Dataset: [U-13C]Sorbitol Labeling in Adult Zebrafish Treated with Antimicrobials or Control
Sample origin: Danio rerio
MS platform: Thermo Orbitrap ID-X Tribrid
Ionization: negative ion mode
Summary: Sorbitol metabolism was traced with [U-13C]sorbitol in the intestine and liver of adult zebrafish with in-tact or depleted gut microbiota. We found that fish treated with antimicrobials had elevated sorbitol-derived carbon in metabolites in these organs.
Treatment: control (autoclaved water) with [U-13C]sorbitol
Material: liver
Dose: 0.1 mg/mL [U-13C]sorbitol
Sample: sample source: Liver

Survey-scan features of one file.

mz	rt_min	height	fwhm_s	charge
73.030	5.15	4.8e4	4	-
141.019	5.15	8.0e3	11	-
146.969	5.15	4.2e3	21	-
151.043	5.15	4.0e3	8	-
121.031	5.15	3.1e3	4	-
121.944	5.15	2.7e3	16	-
136.863	5.16	2.8e3	8	-
159.030	5.17	3.7e3	10	-
116.935	5.17	3.1e3	9	-
99.009	5.18	4.2e3	13	-
156.998	5.18	4.0e3	4	-
172.958	5.18	2.8e3	16	-
151.040	5.19	3.9e3	4	-
283.078	5.19	3.6e3	18	-
146.970	5.19	3.5e3	21	-
75.009	5.19	3.2e3	5	-
417.322	5.20	2.6e3	15	-
147.030	5.21	3.2e3	5	-
216.051	5.23	4.3e3	7	-
169.017	5.23	3.9e3	10	-
154.051	5.24	8.9e3	8	-
269.066	5.24	4.4e3	7	-
109.041	5.24	2.6e3	11	-
284.015	5.25	2.8e3	6	-
114.936	5.26	1.3e4	7	-
141.020	5.26	9.1e3	15	-
156.991	5.27	1.8e4	15	-
143.991	5.27	4.0e3	13	-
110.024	5.27	3.3e3	14	-
121.029	5.28	6.2e3	22	-
180.031	5.28	2.8e3	7	-
201.025	5.29	4.6e3	18	-
136.863	5.29	2.6e3	15	-
149.045	5.30	1.4e4	7	1
135.045	5.30	2.6e3	25	-
109.041	5.30	2.6e3	28	-
123.902	5.31	5.6e4	18	-
125.900	5.31	1.9e4	16	1
114.936	5.31	1.3e4	3	-
143.071	5.31	3.2e3	20	-
